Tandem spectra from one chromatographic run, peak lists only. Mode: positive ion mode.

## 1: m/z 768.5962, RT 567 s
86.0983 : 4
146.9833 : 12
184.0752 : 100
185.0786 : 6
310.3137 : 5
563.5455 : 10
564.5489 : 5
709.5213 : 30
710.5250 : 14
768.5975 : 24

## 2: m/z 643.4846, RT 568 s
115.0863 : 2
264.2743 : 2
367.3633 : 3
507.4404 : 3
525.3820 : 2
639.9190 : 2
640.5582 : 2
643.4836 : 100

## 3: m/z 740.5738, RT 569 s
146.9836 : 7
184.0752 : 100
282.2826 : 5
308.2991 : 9
337.2773 : 6
537.5309 : 10
603.5381 : 4
683.5076 : 22
684.5092 : 11
740.5719 : 50

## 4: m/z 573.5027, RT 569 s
164.9218 : 3
559.4686 : 2
571.4340 : 2
571.4742 : 7
573.5048 : 100

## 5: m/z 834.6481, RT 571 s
146.9828 : 10
184.0750 : 69
203.1816 : 15
361.2787 : 100
362.2815 : 28
363.2878 : 10
474.3764 : 30
693.6235 : 12
774.5867 : 10
776.5991 : 7

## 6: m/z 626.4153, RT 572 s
115.0872 : 5
264.2721 : 5
355.0757 : 5
367.3624 : 14
368.3736 : 5
541.0152 : 11
623.0355 : 73
623.4113 : 4
624.0420 : 13
626.4174 : 100

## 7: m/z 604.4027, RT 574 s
142.9412 : 5
225.0778 : 4
367.3592 : 11
545.3906 : 5
601.4645 : 7
601.5265 : 9
601.8993 : 8
602.4956 : 7
602.5339 : 7
604.4055 : 100

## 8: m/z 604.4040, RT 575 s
137.0974 : 5
367.3603 : 5
601.4672 : 12
601.9104 : 5
604.4042 : 100

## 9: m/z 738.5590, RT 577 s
184.0744 : 1
484.3309 : 1
537.5308 : 1
683.5040 : 1
736.4863 : 1
738.5572 : 100

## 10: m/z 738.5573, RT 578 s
146.9844 : 1
184.0748 : 4
282.2819 : 2
339.2934 : 1
537.5275 : 2
683.5073 : 4
684.5064 : 1
736.4911 : 2
736.9955 : 1
738.5569 : 100

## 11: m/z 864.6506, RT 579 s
184.0752 : 32
208.0011 : 29
264.2720 : 26
284.2982 : 27
305.9833 : 48
520.5120 : 17
522.5290 : 100
523.5339 : 32
540.5411 : 57
541.5449 : 26

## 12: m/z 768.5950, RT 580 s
146.9832 : 17
184.0752 : 100
185.0785 : 6
310.3168 : 7
563.5472 : 9
564.5496 : 5
585.5261 : 5
709.5229 : 36
710.5278 : 17
768.5992 : 29

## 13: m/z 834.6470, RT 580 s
146.9845 : 9
184.0751 : 49
203.1812 : 12
269.2281 : 11
361.2768 : 100
362.2807 : 25
474.3751 : 27
475.3792 : 8
693.6212 : 8
774.5887 : 8

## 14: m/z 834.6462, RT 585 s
184.0748 : 80
203.1810 : 9
361.2769 : 100
362.2820 : 26
474.3747 : 35
475.3797 : 8
652.6039 : 9
774.5840 : 10
832.6168 : 9
834.6501 : 11

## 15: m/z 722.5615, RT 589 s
184.0749 : 100
185.0782 : 5
266.2863 : 4
284.2986 : 6
538.5240 : 12
539.5276 : 32
540.5316 : 7
557.5386 : 8
720.5974 : 7
722.5609 : 52

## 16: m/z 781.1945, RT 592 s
184.0753 : 74
299.0708 : 9
337.2794 : 10
355.0713 : 12
356.0745 : 11
357.0755 : 12
358.0736 : 7
373.1003 : 9
605.5519 : 8
781.1943 : 100

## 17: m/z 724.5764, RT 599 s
184.0751 : 22
185.0777 : 3
186.0796 : 1
361.2758 : 1
721.6079 : 2
722.1135 : 1
722.4590 : 1
722.7926 : 1
724.5764 : 100

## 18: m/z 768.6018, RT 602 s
146.9822 : 7
184.0747 : 62
185.0784 : 3
310.3155 : 5
563.5430 : 5
564.5494 : 4
585.5251 : 5
709.5186 : 23
710.5229 : 12
768.6014 : 100

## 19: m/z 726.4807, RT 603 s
184.0750 : 4
307.2651 : 3
361.2806 : 3
362.2818 : 2
548.5474 : 2
562.4827 : 1
566.5501 : 1
723.5217 : 1
724.5782 : 5
726.4757 : 100

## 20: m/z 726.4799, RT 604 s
184.0742 : 5
185.0790 : 1
307.2719 : 1
361.2767 : 2
548.5471 : 2
640.4303 : 1
723.5151 : 2
724.5211 : 1
724.5780 : 3
726.4777 : 100

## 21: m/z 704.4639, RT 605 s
184.0746 : 2
223.0702 : 1
355.0752 : 1
522.5278 : 5
613.5646 : 1
701.4400 : 3
701.5544 : 3
702.4340 : 2
702.5604 : 2
704.4639 : 100

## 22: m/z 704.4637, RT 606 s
355.0694 : 2
359.0327 : 1
522.5264 : 3
533.4825 : 1
540.5323 : 1
560.4861 : 2
701.4277 : 1
701.5557 : 5
702.5730 : 2
704.4644 : 100

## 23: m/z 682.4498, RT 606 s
226.0232 : 1
452.2126 : 1
637.3762 : 1
679.4685 : 2
679.5246 : 4
680.1776 : 1
680.4385 : 6
680.5205 : 1
682.4499 : 100

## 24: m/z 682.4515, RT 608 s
435.2865 : 3
436.2953 : 2
437.2890 : 2
591.4807 : 2
592.4968 : 4
678.5177 : 12
679.5186 : 47
680.4248 : 4
680.5278 : 11
682.4501 : 100

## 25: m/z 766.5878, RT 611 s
86.0978 : 2
146.9825 : 6
184.0745 : 8
310.3138 : 3
563.5429 : 5
709.5209 : 13
710.5245 : 5
764.5010 : 14
765.0065 : 13
766.5873 : 100

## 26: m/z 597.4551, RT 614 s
80.9499 : 4
196.8666 : 5
198.8634 : 5
237.1113 : 5
594.4049 : 4
595.3815 : 10
597.4556 : 100

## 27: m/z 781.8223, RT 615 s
184.0746 : 19
309.2802 : 12
722.7919 : 9
723.4650 : 9
737.4664 : 6
766.8209 : 10
767.1489 : 8
767.4931 : 5
779.5012 : 6
781.8267 : 100

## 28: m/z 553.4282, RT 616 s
184.8936 : 1
264.2696 : 4
282.2822 : 2
298.3495 : 3
300.2913 : 3
538.5256 : 4
550.6345 : 54
551.3722 : 2
551.6376 : 27
553.4282 : 100

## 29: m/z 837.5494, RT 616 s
184.0744 : 3
309.2845 : 3
361.2749 : 2
758.4995 : 1
759.0018 : 1
781.4914 : 8
781.8237 : 8
782.1600 : 5
782.4996 : 5
837.5508 : 100

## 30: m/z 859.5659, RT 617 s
309.2836 : 4
772.0070 : 6
772.5134 : 4
780.5162 : 5
793.5223 : 6
794.0256 : 4
815.5334 : 4
856.2147 : 45
857.2126 : 51
859.5647 : 100

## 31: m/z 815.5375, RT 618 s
184.0748 : 9
305.2505 : 1
307.2671 : 2
309.2826 : 3
310.2804 : 1
578.5154 : 1
736.4898 : 1
736.9860 : 1
813.5267 : 1
815.5371 : 100

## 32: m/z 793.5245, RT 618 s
184.0743 : 5
305.2520 : 1
307.2679 : 1
309.2821 : 2
737.4648 : 4
737.7966 : 3
738.1347 : 3
738.4661 : 1
738.8048 : 1
793.5245 : 100

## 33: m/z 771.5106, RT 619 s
146.9830 : 1
184.0747 : 7
305.2493 : 1
307.2656 : 2
309.2803 : 2
709.5212 : 2
710.5228 : 1
768.5968 : 2
769.5930 : 1
771.5102 : 100

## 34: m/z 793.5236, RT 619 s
184.0749 : 4
305.2502 : 1
307.2655 : 2
309.2809 : 3
310.2834 : 1
737.4647 : 2
737.7972 : 3
738.1359 : 2
738.4675 : 1
793.5246 : 100

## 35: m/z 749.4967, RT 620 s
184.0747 : 43
185.0764 : 3
307.2656 : 2
309.2816 : 2
576.5001 : 1
746.6107 : 3
747.6123 : 2
749.4968 : 100

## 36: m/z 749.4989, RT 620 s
86.0980 : 1
125.0015 : 1
184.0751 : 29
185.0782 : 2
305.2524 : 1
307.2656 : 2
309.2815 : 2
746.6061 : 2
747.6113 : 1
749.4979 : 100

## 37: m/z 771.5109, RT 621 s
184.0752 : 3
305.2521 : 1
307.2666 : 1
309.2817 : 3
310.2861 : 1
709.5247 : 2
710.5267 : 1
768.5972 : 1
769.5937 : 1
771.5111 : 100

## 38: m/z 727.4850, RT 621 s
236.2400 : 3
264.2711 : 26
265.2741 : 5
282.2813 : 4
530.5349 : 2
548.5438 : 6
549.5497 : 2
710.6001 : 3
725.5225 : 7
727.4843 : 100

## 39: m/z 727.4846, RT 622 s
236.2403 : 3
252.2713 : 1
264.2715 : 16
265.2741 : 2
282.2826 : 2
309.2830 : 3
548.5439 : 2
710.6036 : 1
725.5253 : 1
727.4845 : 100

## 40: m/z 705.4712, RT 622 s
307.2658 : 1
309.2841 : 2
705.4713 : 100

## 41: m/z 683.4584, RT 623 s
120.9660 : 1
164.0089 : 1
307.2672 : 1
309.2804 : 1
521.4575 : 1
543.4395 : 1
546.4930 : 1
641.4255 : 1
680.4437 : 1
683.4577 : 100

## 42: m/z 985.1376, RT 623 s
307.2658 : 4
309.2837 : 8
897.0924 : 2
897.5896 : 4
898.0964 : 5
898.5829 : 3
905.5850 : 1
918.6068 : 2
919.1036 : 2
985.1380 : 100

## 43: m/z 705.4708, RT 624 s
307.2637 : 1
309.2818 : 2
705.4706 : 100

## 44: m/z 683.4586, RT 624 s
164.0100 : 1
305.2498 : 1
307.2651 : 1
309.2827 : 2
546.4890 : 1
683.4575 : 100

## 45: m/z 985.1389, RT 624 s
133.0861 : 1
307.2631 : 3
309.2806 : 6
310.2853 : 2
897.0882 : 2
897.5914 : 6
898.0965 : 6
898.5925 : 1
906.0951 : 1
985.1384 : 100

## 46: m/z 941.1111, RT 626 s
133.0882 : 2
178.1167 : 1
307.2665 : 9
308.2788 : 1
309.2813 : 14
310.2859 : 2
393.2170 : 1
569.4111 : 1
939.6086 : 1
941.1130 : 100

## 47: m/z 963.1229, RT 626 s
133.0876 : 3
177.1122 : 2
307.2643 : 11
309.2818 : 17
310.2830 : 3
375.2056 : 2
875.0835 : 2
963.1268 : 100

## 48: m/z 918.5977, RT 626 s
133.0857 : 9
134.0909 : 7
177.1644 : 6
307.2644 : 25
308.2655 : 7
309.2832 : 42
310.2914 : 5
918.5984 : 100

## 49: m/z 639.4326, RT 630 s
95.0873 : 2
181.0844 : 2
283.2789 : 2
295.1551 : 2
311.2988 : 2
495.4388 : 3
496.4580 : 2
637.4918 : 5
639.4312 : 100

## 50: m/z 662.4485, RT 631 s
109.1030 : 4
211.2077 : 4
309.2805 : 6
521.4602 : 41
522.4639 : 14
626.9233 : 3
659.4736 : 6
659.5287 : 7
660.5321 : 5
662.4471 : 100

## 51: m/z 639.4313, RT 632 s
137.0574 : 2
283.2648 : 5
337.1952 : 2
341.3099 : 2
637.3975 : 2
637.5123 : 2
639.4310 : 100

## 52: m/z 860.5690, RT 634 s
307.2653 : 3
309.2811 : 4
782.0262 : 2
802.8404 : 2
803.1762 : 2
811.8472 : 2
840.8682 : 3
841.2028 : 5
841.5324 : 4
860.5717 : 100

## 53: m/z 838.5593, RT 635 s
307.2647 : 3
309.2812 : 5
760.0132 : 1
782.1660 : 4
782.4958 : 6
782.8307 : 4
783.1635 : 3
796.8384 : 1
812.1772 : 2
838.5579 : 100

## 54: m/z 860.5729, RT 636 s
309.2819 : 5
782.0244 : 3
802.8424 : 3
803.1735 : 3
803.5101 : 3
811.5135 : 3
811.8533 : 3
841.1954 : 5
841.5305 : 3
860.5725 : 100

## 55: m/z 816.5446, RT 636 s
307.2655 : 2
309.2812 : 4
759.1501 : 1
759.4846 : 1
796.8375 : 3
797.1727 : 4
797.5065 : 2
797.8406 : 1
812.8472 : 2
816.5445 : 100

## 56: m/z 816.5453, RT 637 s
307.2653 : 3
309.2815 : 5
759.4864 : 1
767.8196 : 1
796.8370 : 3
797.1725 : 4
797.5089 : 2
797.8405 : 1
812.8547 : 1
816.5452 : 100

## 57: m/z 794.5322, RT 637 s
307.2689 : 2
309.2823 : 6
310.2849 : 1
738.1344 : 1
738.4682 : 1
760.0124 : 1
767.8175 : 1
768.1591 : 1
773.8261 : 1
794.5321 : 100

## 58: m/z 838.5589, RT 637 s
307.2654 : 2
309.2823 : 5
759.5077 : 3
760.0139 : 2
782.1631 : 8
782.4966 : 9
782.8318 : 8
783.1682 : 4
797.1732 : 2
838.5583 : 100

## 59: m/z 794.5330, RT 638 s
307.2660 : 2
309.2821 : 5
310.2869 : 1
738.1383 : 1
738.4688 : 1
738.8079 : 1
753.1474 : 1
768.1536 : 1
768.4926 : 1
794.5322 : 100

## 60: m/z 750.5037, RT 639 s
184.0748 : 4
185.0791 : 1
307.2655 : 2
308.2676 : 1
309.2821 : 5
310.2874 : 1
715.4849 : 1
715.9882 : 1
729.4683 : 1
750.5057 : 100

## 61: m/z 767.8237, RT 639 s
307.2664 : 13
309.2811 : 34
310.2857 : 9
737.4971 : 8
738.0021 : 7
764.5002 : 10
765.0079 : 12
765.5095 : 14
766.0148 : 7
767.8227 : 100

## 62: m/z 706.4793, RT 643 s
307.2669 : 1
309.2820 : 4
310.2861 : 1
706.4789 : 100

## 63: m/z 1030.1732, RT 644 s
309.2816 : 10
310.2854 : 3
942.1151 : 3
942.6204 : 3
950.6237 : 2
951.1233 : 2
963.6309 : 2
964.1301 : 2
1007.6523 : 2
1030.1731 : 100

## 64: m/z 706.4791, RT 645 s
307.2652 : 1
309.2812 : 3
310.2838 : 1
706.4794 : 100

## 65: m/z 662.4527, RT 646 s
307.2685 : 1
309.2821 : 2
521.4619 : 1
522.4683 : 1
659.5344 : 2
660.5316 : 1
662.4531 : 100

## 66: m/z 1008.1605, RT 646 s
309.2823 : 10
310.2863 : 2
920.1072 : 2
920.6088 : 4
921.1129 : 2
928.6185 : 1
929.1107 : 2
941.6105 : 2
942.1226 : 2
1008.1591 : 100

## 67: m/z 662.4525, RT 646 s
95.0864 : 1
307.2665 : 1
309.2801 : 3
310.2900 : 1
521.4615 : 1
659.5261 : 1
660.5394 : 1
662.4523 : 100

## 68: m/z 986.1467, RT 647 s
309.2813 : 11
310.2854 : 3
898.5936 : 3
899.0956 : 2
906.6000 : 2
907.0995 : 2
920.6073 : 2
942.1159 : 1
963.6396 : 2
986.1451 : 100

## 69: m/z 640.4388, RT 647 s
255.2308 : 1
307.2626 : 1
309.2759 : 2
311.2950 : 1
638.3702 : 1
638.6129 : 1
640.4387 : 100

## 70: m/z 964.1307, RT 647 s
309.2818 : 12
310.2848 : 3
876.5870 : 2
877.0878 : 2
884.5776 : 1
885.5914 : 1
898.5975 : 1
928.6039 : 1
929.1070 : 1
964.1324 : 100

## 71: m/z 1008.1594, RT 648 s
309.2829 : 11
310.2863 : 2
920.1060 : 7
920.6081 : 7
921.1098 : 4
921.6125 : 2
941.6179 : 5
942.1220 : 4
942.6261 : 3
1008.1586 : 100

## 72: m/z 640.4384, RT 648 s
177.0873 : 1
283.2640 : 1
309.2805 : 2
311.2972 : 1
640.4385 : 100

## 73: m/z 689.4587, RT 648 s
309.2833 : 4
662.4517 : 4
662.9540 : 3
663.4612 : 1
685.4689 : 4
685.9711 : 23
686.4729 : 8
686.9708 : 3
687.4703 : 1
689.4580 : 100

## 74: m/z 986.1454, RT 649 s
309.2809 : 11
897.5878 : 4
898.0909 : 9
898.5933 : 10
899.0995 : 7
919.6009 : 6
920.1102 : 4
920.6027 : 4
942.1200 : 2
986.1458 : 100

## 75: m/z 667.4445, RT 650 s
283.2643 : 7
309.2814 : 5
311.2987 : 7
663.9584 : 16
664.4608 : 6
664.7578 : 2
665.0914 : 2
665.4556 : 2
665.5329 : 2
667.4446 : 100

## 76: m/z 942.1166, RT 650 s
309.2818 : 11
310.2834 : 3
854.0660 : 2
854.5659 : 5
855.0737 : 5
855.5756 : 2
875.5768 : 3
876.5877 : 2
919.5999 : 2
942.1184 : 100

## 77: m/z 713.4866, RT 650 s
307.2680 : 2
309.2816 : 5
310.2853 : 1
684.4631 : 4
684.9649 : 4
685.4692 : 2
711.4705 : 20
711.5486 : 1
711.9709 : 16
713.4858 : 100

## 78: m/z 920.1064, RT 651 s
309.2816 : 10
310.2850 : 3
832.5551 : 2
833.0596 : 2
833.5602 : 2
853.5670 : 1
854.5686 : 1
855.0790 : 1
917.6778 : 2
920.1055 : 100

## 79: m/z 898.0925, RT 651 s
309.2827 : 11
310.2834 : 2
779.5669 : 2
811.0433 : 2
811.5415 : 2
831.5439 : 1
832.5620 : 2
833.5688 : 1
863.0654 : 1
898.0924 : 100

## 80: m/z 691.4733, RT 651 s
307.2668 : 2
308.2665 : 1
309.2798 : 4
310.2834 : 1
662.4490 : 1
662.9556 : 1
689.4560 : 17
689.7715 : 1
689.9566 : 14
691.4723 : 100

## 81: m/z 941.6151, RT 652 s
309.2800 : 13
310.2857 : 3
853.5633 : 3
854.0673 : 7
854.5708 : 11
855.0712 : 8
855.5719 : 5
875.5805 : 3
876.0687 : 3
941.6159 : 100

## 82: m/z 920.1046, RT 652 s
309.2814 : 11
310.2849 : 2
832.0493 : 1
832.5594 : 3
833.0563 : 5
833.5613 : 3
853.5642 : 2
854.0620 : 1
917.6765 : 5
920.1036 : 100

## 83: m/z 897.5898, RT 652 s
309.2819 : 13
310.2820 : 2
779.5696 : 3
780.5701 : 2
810.5465 : 2
811.0425 : 4
811.5482 : 2
832.5551 : 2
893.5992 : 2
897.5889 : 100

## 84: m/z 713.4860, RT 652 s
307.2638 : 4
309.2787 : 4
684.4590 : 7
684.9703 : 2
709.9855 : 5
711.3848 : 3
711.4728 : 33
711.6319 : 3
711.9728 : 27
713.4871 : 100

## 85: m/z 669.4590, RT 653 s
283.2658 : 3
307.2641 : 1
309.2798 : 2
310.2854 : 1
311.2966 : 2
312.2973 : 1
577.5271 : 1
667.4447 : 10
667.9454 : 9
669.4598 : 100

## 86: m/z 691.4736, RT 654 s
307.2639 : 4
309.2812 : 4
662.4482 : 2
687.9777 : 2
688.4809 : 1
688.5992 : 3
689.4548 : 23
689.5608 : 2
689.9609 : 19
691.4731 : 100

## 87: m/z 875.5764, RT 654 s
309.2818 : 13
310.2849 : 3
788.5317 : 3
789.0314 : 4
789.5278 : 3
805.5887 : 2
871.5930 : 3
872.0891 : 4
873.6441 : 7
875.5773 : 100

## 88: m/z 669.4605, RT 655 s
283.2655 : 4
309.2834 : 3
311.2986 : 9
312.3029 : 2
577.5266 : 2
606.5551 : 2
666.4587 : 2
667.4404 : 11
667.9459 : 7
669.4600 : 100

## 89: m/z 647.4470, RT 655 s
307.2635 : 1
309.2823 : 1
644.5335 : 1
645.3568 : 1
645.4301 : 7
645.5709 : 1
645.7508 : 1
645.9337 : 7
647.4465 : 100

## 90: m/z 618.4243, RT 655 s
295.1548 : 4
339.2971 : 8
393.9739 : 7
477.9915 : 6
540.0130 : 13
558.0268 : 4
562.5260 : 5
615.5772 : 14
616.5891 : 4
618.4271 : 100

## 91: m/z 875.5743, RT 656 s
309.2816 : 20
310.2862 : 5
788.5305 : 10
789.0347 : 15
789.5339 : 6
839.5652 : 5
871.5761 : 4
872.0889 : 7
873.6469 : 29
875.5749 : 100

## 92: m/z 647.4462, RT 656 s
123.1181 : 1
309.2832 : 2
644.4297 : 1
644.5748 : 1
645.4272 : 5
645.5319 : 1
645.7556 : 1
645.9339 : 5
647.4462 : 100

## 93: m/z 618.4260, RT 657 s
80.9495 : 15
339.2868 : 8
476.0060 : 7
477.9924 : 8
540.0082 : 23
562.5193 : 73
563.5191 : 12
615.5739 : 20
616.5869 : 11
618.4244 : 100

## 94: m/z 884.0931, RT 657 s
309.2803 : 13
310.2852 : 3
804.5474 : 8
805.0448 : 5
805.5537 : 4
853.5637 : 10
854.0708 : 7
854.5631 : 6
855.0612 : 3
884.0936 : 100

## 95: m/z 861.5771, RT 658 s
309.2815 : 10
310.2840 : 2
782.5340 : 4
783.0328 : 3
826.5504 : 1
827.0573 : 1
831.5491 : 2
832.0518 : 1
832.5544 : 2
861.5790 : 100

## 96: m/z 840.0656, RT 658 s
309.2820 : 10
310.2847 : 2
760.5171 : 1
804.5377 : 2
805.0529 : 1
805.5477 : 1
810.0369 : 1
810.5357 : 1
838.5547 : 2
840.0670 : 100

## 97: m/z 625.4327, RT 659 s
82.9477 : 5
477.9932 : 6
540.0157 : 14
558.0215 : 6
562.5217 : 100
563.5252 : 23
564.5319 : 7
622.0322 : 77
623.0351 : 23
625.4317 : 79

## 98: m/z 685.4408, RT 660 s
685.4407 : 100

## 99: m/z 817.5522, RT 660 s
309.2812 : 9
310.2829 : 2
685.4401 : 2
686.4462 : 1
739.0020 : 1
782.5301 : 2
783.0375 : 1
783.5371 : 1
788.5318 : 1
817.5529 : 100

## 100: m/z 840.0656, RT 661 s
309.2815 : 11
310.2834 : 3
760.5156 : 5
761.0182 : 2
773.5236 : 2
774.0213 : 2
796.0370 : 1
805.0359 : 1
838.5581 : 1
840.0673 : 100

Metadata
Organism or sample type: Homo sapiens
Mass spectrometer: maXis
Time: time point 9
Material: saliva
Extract: methanol
Data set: SEED - Saliva Metabolomics
Keywords: SEED, Saliva
